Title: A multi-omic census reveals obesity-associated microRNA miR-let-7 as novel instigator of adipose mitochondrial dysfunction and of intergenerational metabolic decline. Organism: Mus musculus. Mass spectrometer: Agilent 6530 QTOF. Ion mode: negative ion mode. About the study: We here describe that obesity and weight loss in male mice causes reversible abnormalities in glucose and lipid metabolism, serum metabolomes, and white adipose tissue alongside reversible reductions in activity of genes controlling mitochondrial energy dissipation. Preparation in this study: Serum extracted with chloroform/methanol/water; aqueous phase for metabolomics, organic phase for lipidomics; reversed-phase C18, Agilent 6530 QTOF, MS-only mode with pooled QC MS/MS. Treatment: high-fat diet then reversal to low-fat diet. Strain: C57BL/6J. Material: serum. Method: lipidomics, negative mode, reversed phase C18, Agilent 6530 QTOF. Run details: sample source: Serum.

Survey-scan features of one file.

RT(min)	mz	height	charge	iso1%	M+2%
0.09	301.004	1.2e3	-	-	-
0.10	403.120	1.2e3	-	-	-
0.12	489.275	1.4e3	-	-	-
0.15	401.132	1.8e3	-	-	-
0.15	209.004	1.2e3	-	-	-
0.19	155.001	1.4e3	-	-	-
0.19	302.999	1.1e3	-	-	-
0.20	401.135	1.6e3	1	27	-
0.22	217.121	2.0e3	-	-	-
0.23	138.021	1.5e3	-	-	-
0.24	440.999	1.1e3	-	-	-
0.24	377.094	1.1e3	-	-	-
0.25	155.003	1.5e3	-	-	-
0.25	195.085	1.4e3	-	-	-
0.27	983.008	1.2e3	-	-	-
0.27	277.185	1.1e3	-	-	-
0.30	1040.035	3.1e3	-	-	-
0.76	401.131	1.8e3	-	-	-
0.77	421.158	2.7e3	-	-	-
0.77	456.996	1.5e3	-	-	-
0.77	397.226	1.2e3	-	-	-
0.77	300.009	1.1e3	-	-	-
0.77	314.980	1.1e3	-	-	-
0.77	197.964	2.5e3	-	-	-
0.77	217.122	2.4e3	-	-	-
0.77	453.282	1.7e3	-	-	-
0.77	311.170	1.5e3	-	-	-
0.78	501.300	3.0e3	-	-	-
0.78	169.122	2.5e3	-	-	-
0.78	871.518	2.3e3	1	53	-
0.78	197.051	1.8e3	-	-	-
0.78	305.214	1.8e3	-	-	-
0.78	563.330	1.6e3	-	-	-
0.78	375.181	1.6e3	-	-	-
0.78	134.865	1.6e3	-	-	-
0.78	132.868	1.5e3	-	-	-
0.78	255.011	1.5e3	-	-	-
0.78	219.003	1.5e3	-	-	-
0.78	391.283	1.5e3	-	-	-
0.78	209.005	1.2e3	-	-	-
0.78	386.239	1.1e3	-	-	-
0.79	620.299	1.9e3	-	-	-
0.79	101.003	1.8e3	-	-	-
0.79	447.234	1.5e3	-	-	-
0.79	373.168	1.4e3	-	-	-
0.79	686.324	1.4e3	-	-	-
0.80	215.035	3.2e3	-	-	-
0.80	293.049	2.6e3	-	-	-
0.80	233.026	2.0e3	-	-	-
0.80	121.032	1.8e3	-	-	-
0.80	227.203	1.5e3	-	-	-
0.80	621.306	1.3e3	-	-	-
0.80	622.305	1.2e3	-	-	-
0.80	138.022	1.2e3	-	-	-
0.81	403.211	1.7e3	-	-	-
0.81	698.316	1.5e3	1	57	-
0.81	366.235	1.4e3	-	-	-
0.81	777.462	1.4e3	-	-	-
0.81	433.219	1.3e3	-	-	-
0.81	415.306	1.3e3	-	-	-
0.81	499.327	1.2e3	-	-	-
0.81	358.998	1.2e3	-	-	-
0.81	429.302	1.2e3	-	-	-
0.82	295.226	3.0e3	-	-	-
0.82	283.262	1.6e3	-	-	-
0.82	306.026	1.6e3	-	-	-
0.82	227.200	1.5e3	-	-	-
0.82	146.978	1.1e3	-	-	-
0.82	256.236	1.3e3	-	-	-
0.82	315.253	1.1e3	-	-	-
0.83	733.443	1.7e3	-	-	-
0.83	150.999	1.6e3	-	-	-
0.83	269.217	1.4e3	-	-	-
0.83	608.316	1.2e3	-	-	-
0.83	483.276	1.1e3	-	-	-
0.84	221.021	1.8e3	-	-	-
0.84	475.214	1.5e3	-	-	-
0.85	1162.183	2.8e3	-	-	-
0.86	1031.981	1.3e3	-	-	-
0.87	337.208	2.7e3	-	-	-
0.87	1186.152	2.3e3	-	-	-
0.87	1051.950	2.0e3	-	-	-
0.87	1214.179	1.7e3	-	-	-
0.87	988.470	1.6e3	-	-	-
0.87	1198.185	1.5e3	-	-	-
0.87	1212.199	1.3e3	-	-	-
0.90	601.344	2.4e3	-	-	-
0.90	183.139	1.9e3	-	-	-
0.90	645.384	1.9e3	-	-	-
0.90	689.410	1.6e3	-	-	-
0.90	1092.140	1.5e3	-	-	-
0.90	1116.143	1.4e3	-	-	-
0.91	195.138	3.0e3	-	-	-
0.91	381.233	2.7e3	-	-	-
0.91	359.181	1.2e3	-	-	-
0.91	570.335	2.1e3	-	-	-
0.91	267.199	1.6e3	-	-	-
0.91	509.289	1.3e3	-	-	-
0.91	539.320	1.2e3	-	-	-
0.92	253.141	2.9e3	-	-	-
0.92	689.176	2.7e3	-	-	-
0.92	215.037	2.1e3	-	-	-
0.92	620.999	1.5e3	-	-	-
0.92	335.145	1.4e3	-	-	-
0.92	456.996	1.4e3	-	-	-
0.92	710.331	1.3e3	-	-	-
0.92	376.100	1.2e3	-	-	-
0.92	417.036	1.2e3	-	-	-
0.92	478.290	1.2e3	-	-	-
0.92	397.224	1.1e3	-	-	-
0.93	341.112	2.5e3	-	-	-
0.93	601.354	2.1e3	-	-	-
0.93	545.014	2.0e3	-	-	-
0.93	425.258	2.0e3	-	-	-
0.93	373.010	1.9e3	-	-	-
0.93	528.292	1.6e3	-	-	-
0.93	716.336	1.4e3	-	-	-
0.93	146.980	1.2e3	-	-	-
0.93	358.997	1.2e3	-	-	-
0.93	551.032	1.2e3	-	-	-
0.94	335.034	2.9e3	-	-	-
0.94	116.972	2.6e3	-	-	-
0.94	401.135	2.2e3	-	-	-
0.94	353.215	2.2e3	-	-	-
0.94	340.127	2.0e3	-	-	-
0.94	197.962	1.9e3	-	-	-
0.94	209.004	1.7e3	-	-	-
0.94	627.016	1.4e3	-	-	-
0.95	174.002	3.0e3	-	-	-
0.95	325.195	2.8e3	-	-	-
0.95	469.029	2.8e3	-	-	-
0.95	375.181	2.7e3	1	35	-
0.95	276.992	2.6e3	-	-	-
0.95	538.998	1.7e3	-	-	-
0.95	777.490	1.4e3	-	-	-
0.95	480.295	1.2e3	-	-	-
0.96	306.026	2.4e3	-	-	-
0.96	340.125	1.7e3	-	-	-
0.96	421.154	1.6e3	-	-	-
0.96	653.302	1.6e3	-	-	-
0.96	349.198	1.5e3	-	-	-
0.96	674.409	1.5e3	-	-	-
0.96	255.014	1.4e3	-	-	-
0.96	377.223	1.3e3	-	-	-
0.96	506.263	1.3e3	-	-	-
0.96	450.262	2.1e3	-	-	-
0.96	221.019	2.0e3	-	-	-
0.96	329.017	1.4e3	-	-	-
0.96	212.096	1.3e3	-	-	-
0.96	1071.662	1.3e3	1	60	-
0.96	227.200	1.2e3	-	-	-
0.96	995.033	1.1e3	-	-	-
0.97	336.182	2.3e3	-	-	-
0.97	555.324	1.7e3	-	-	-
0.97	571.329	1.5e3	-	-	-
0.97	598.347	1.4e3	-	-	-
0.97	219.005	1.4e3	-	-	-
0.97	495.296	1.3e3	-	-	-
0.97	180.973	1.1e3	-	-	-
0.98	630.387	2.9e3	-	-	-
0.98	389.284	2.3e3	-	-	-
0.98	570.317	1.9e3	-	-	-
0.98	223.141	1.5e3	-	-	-
0.98	335.220	1.2e3	-	-	-
0.99	291.008	3.0e3	-	-	-
0.99	753.188	2.2e3	-	-	-
0.99	311.171	1.4e3	-	-	-
0.99	314.981	1.3e3	-	-	-
0.99	365.032	1.3e3	-	-	-
0.99	1080.000	1.3e3	-	-	-
0.99	777.499	1.3e3	-	-	-
0.99	186.040	1.2e3	-	-	-
1.00	221.022	2.4e3	-	-	-
1.00	150.999	2.1e3	-	-	-
1.00	181.009	2.1e3	-	-	-
1.00	566.328	1.9e3	-	-	-
1.00	220.083	1.4e3	-	-	-
1.00	267.156	1.2e3	-	-	-
1.00	239.074	1.1e3	-	-	-
1.01	235.169	3.1e3	-	-	-
1.01	291.156	2.6e3	-	-	-
1.01	224.025	2.4e3	-	-	-
1.01	113.989	2.0e3	-	-	-
1.01	733.465	2.0e3	-	-	-
1.01	300.008	1.7e3	-	-	-
1.01	565.329	1.5e3	-	-	-
1.01	900.339	1.5e3	-	-	-
1.01	321.201	1.3e3	-	-	-
1.01	380.247	1.2e3	-	-	-
1.01	510.300	1.2e3	1	54	-
1.01	283.034	2.4e3	-	-	-
1.01	766.355	1.9e3	-	-	-
1.01	824.355	1.6e3	1	44	-
1.01	449.150	1.2e3	-	-	-
1.01	533.285	1.1e3	-	-	-
1.02	237.150	2.8e3	-	-	-
1.02	568.330	2.8e3	1	47	-
1.02	303.161	2.8e3	-	-	-
1.02	475.217	2.7e3	-	-	-
1.02	563.329	2.3e3	-	-	-
